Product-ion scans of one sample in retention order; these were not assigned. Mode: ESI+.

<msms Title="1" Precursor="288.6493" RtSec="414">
<peakList>
<ion mz="95.0890" intensity="17.30"/>
<ion mz="125.0005" intensity="27.15"/>
<ion mz="184.0721" intensity="39.53"/>
<ion mz="188.9228" intensity="19.90"/>
<ion mz="196.9278" intensity="46.63"/>
<ion mz="206.9236" intensity="29.81"/>
<ion mz="214.9377" intensity="36.43"/>
<ion mz="237.9904" intensity="100.00"/>
<ion mz="252.9536" intensity="36.21"/>
<ion mz="256.0005" intensity="94.73"/>
</peakList>
</msms>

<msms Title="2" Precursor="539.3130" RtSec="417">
<peakList>
<ion mz="86.0995" intensity="4.54"/>
<ion mz="104.1087" intensity="32.67"/>
<ion mz="105.1123" intensity="2.34"/>
<ion mz="146.9812" intensity="27.91"/>
<ion mz="337.2702" intensity="15.09"/>
<ion mz="359.2513" intensity="2.89"/>
<ion mz="439.2182" intensity="2.43"/>
<ion mz="483.2464" intensity="100.00"/>
<ion mz="484.2492" intensity="16.74"/>
<ion mz="537.3029" intensity="11.36"/>
</peakList>
</msms>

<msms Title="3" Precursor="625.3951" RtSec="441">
<peakList>
<ion mz="393.9702" intensity="2.97"/>
<ion mz="413.9739" intensity="2.13"/>
<ion mz="455.9855" intensity="2.66"/>
<ion mz="475.9917" intensity="3.06"/>
<ion mz="477.9884" intensity="5.03"/>
<ion mz="540.0056" intensity="13.26"/>
<ion mz="541.0089" intensity="2.28"/>
<ion mz="558.0176" intensity="4.71"/>
<ion mz="622.0286" intensity="100.00"/>
<ion mz="623.0316" intensity="25.68"/>
</peakList>
</msms>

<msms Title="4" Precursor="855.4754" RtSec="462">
<peakList>
<ion mz="337.2716" intensity="3.59"/>
<ion mz="531.3998" intensity="3.30"/>
<ion mz="532.4106" intensity="4.09"/>
<ion mz="575.2385" intensity="5.42"/>
<ion mz="855.4714" intensity="100.00"/>
</peakList>
</msms>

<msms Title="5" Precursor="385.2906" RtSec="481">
<peakList>
<ion mz="197.0757" intensity="3.93"/>
<ion mz="324.3254" intensity="11.61"/>
<ion mz="385.2908" intensity="100.00"/>
</peakList>
</msms>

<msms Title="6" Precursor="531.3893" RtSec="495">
<peakList>
<ion mz="82.9471" intensity="4.36"/>
<ion mz="531.3849" intensity="100.00"/>
</peakList>
</msms>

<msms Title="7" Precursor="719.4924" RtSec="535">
<peakList>
<ion mz="135.0054" intensity="2.39"/>
<ion mz="339.2888" intensity="2.89"/>
<ion mz="716.4626" intensity="3.55"/>
<ion mz="716.9639" intensity="2.72"/>
<ion mz="717.4496" intensity="1.13"/>
<ion mz="719.4922" intensity="100.00"/>
</peakList>
</msms>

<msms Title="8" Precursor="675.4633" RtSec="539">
<peakList>
<ion mz="135.0049" intensity="7.43"/>
<ion mz="184.0720" intensity="7.17"/>
<ion mz="200.9519" intensity="8.08"/>
<ion mz="260.9454" intensity="4.95"/>
<ion mz="672.4289" intensity="10.49"/>
<ion mz="673.4548" intensity="5.34"/>
<ion mz="675.4676" intensity="100.00"/>
</peakList>
</msms>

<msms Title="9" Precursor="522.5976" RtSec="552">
<peakList>
<ion mz="135.0014" intensity="9.17"/>
<ion mz="184.0719" intensity="22.78"/>
<ion mz="522.5972" intensity="100.00"/>
</peakList>
</msms>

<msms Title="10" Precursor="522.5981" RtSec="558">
<peakList>
<ion mz="184.0721" intensity="34.30"/>
<ion mz="184.8861" intensity="9.95"/>
<ion mz="185.0737" intensity="4.91"/>
<ion mz="522.5974" intensity="100.00"/>
</peakList>
</msms>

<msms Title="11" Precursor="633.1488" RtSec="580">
<peakList>
<ion mz="223.0624" intensity="2.23"/>
<ion mz="224.0619" intensity="3.12"/>
<ion mz="286.0077" intensity="1.83"/>
<ion mz="301.0578" intensity="3.21"/>
<ion mz="355.0689" intensity="5.83"/>
<ion mz="356.0660" intensity="1.67"/>
<ion mz="357.0649" intensity="4.96"/>
<ion mz="358.0676" intensity="1.87"/>
<ion mz="371.0971" intensity="1.31"/>
<ion mz="633.1500" intensity="100.00"/>
</peakList>
</msms>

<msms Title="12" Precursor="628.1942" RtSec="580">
<peakList>
<ion mz="223.0610" intensity="73.78"/>
<ion mz="281.0488" intensity="19.87"/>
<ion mz="285.0074" intensity="39.55"/>
<ion mz="286.0104" intensity="17.38"/>
<ion mz="299.0601" intensity="27.39"/>
<ion mz="355.0674" intensity="100.00"/>
<ion mz="356.0706" intensity="25.02"/>
<ion mz="357.0667" intensity="23.79"/>
<ion mz="359.0248" intensity="28.37"/>
<ion mz="371.0968" intensity="26.61"/>
</peakList>
</msms>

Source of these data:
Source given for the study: food metagenome
MS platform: maXis
Material: food and beverage
Extract: ethanol
Method: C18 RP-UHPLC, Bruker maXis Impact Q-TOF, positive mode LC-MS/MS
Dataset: Global Foodomics dataset 3500
MassIVE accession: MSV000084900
